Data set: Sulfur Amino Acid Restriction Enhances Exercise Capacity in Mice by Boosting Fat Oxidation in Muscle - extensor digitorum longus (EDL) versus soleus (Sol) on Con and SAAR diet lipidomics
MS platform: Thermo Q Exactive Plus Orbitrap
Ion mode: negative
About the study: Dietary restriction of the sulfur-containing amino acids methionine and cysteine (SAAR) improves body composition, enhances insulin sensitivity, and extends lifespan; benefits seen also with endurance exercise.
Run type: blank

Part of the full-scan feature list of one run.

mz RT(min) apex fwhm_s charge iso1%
263.940 11.78 1.3e4 17 - -
845.600 11.80 1.3e4 20 - -
357.881 11.80 1.2e4 17 - -
245.139 11.80 1.2e4 7 - -
983.033 11.83 2.4e4 12 - -
299.866 11.83 1.9e4 20 - -
257.925 11.83 1.8e4 73 - -
337.312 11.83 1.7e4 10 - -
377.268 11.83 1.6e4 6 - -
383.168 11.83 1.6e4 37 - -
271.082 11.83 1.5e4 26 - -
761.913 11.85 1.7e4 10 - -
362.982 11.85 1.4e4 10 - -
463.012 11.85 1.4e4 10 - -
300.968 11.87 1.7e4 31 - -
289.129 11.87 1.5e4 39 - -
401.218 11.87 1.4e4 23 - -
651.557 11.87 1.2e4 24 - -
394.175 11.87 1.2e4 10 - -
763.273 11.90 2.3e4 29 - -
701.613 11.90 1.8e4 19 - -
212.006 11.90 1.6e4 64 - -
290.969 11.92 2.6e4 46 - -
665.356 11.92 1.8e4 10 - -
734.957 11.92 1.7e4 16 - -
663.969 11.92 1.7e4 17 - -
380.906 11.92 1.5e4 10 - -
229.072 11.92 1.4e4 18 - -
491.318 11.95 3.2e4 23 1 49
760.298 11.95 3.2e4 16 1 57
704.559 11.95 2.9e4 13 - -
501.206 11.95 2.5e4 172 - -
397.369 11.95 1.9e4 19 - -
369.128 11.95 1.8e4 34 - -
736.215 11.95 1.7e4 9 - -
231.124 11.95 1.6e4 14 - -
273.171 11.95 1.5e4 16 - -
662.970 11.95 1.5e4 21 - -
687.970 11.95 1.4e4 14 - -
702.588 11.95 1.4e4 6 - -
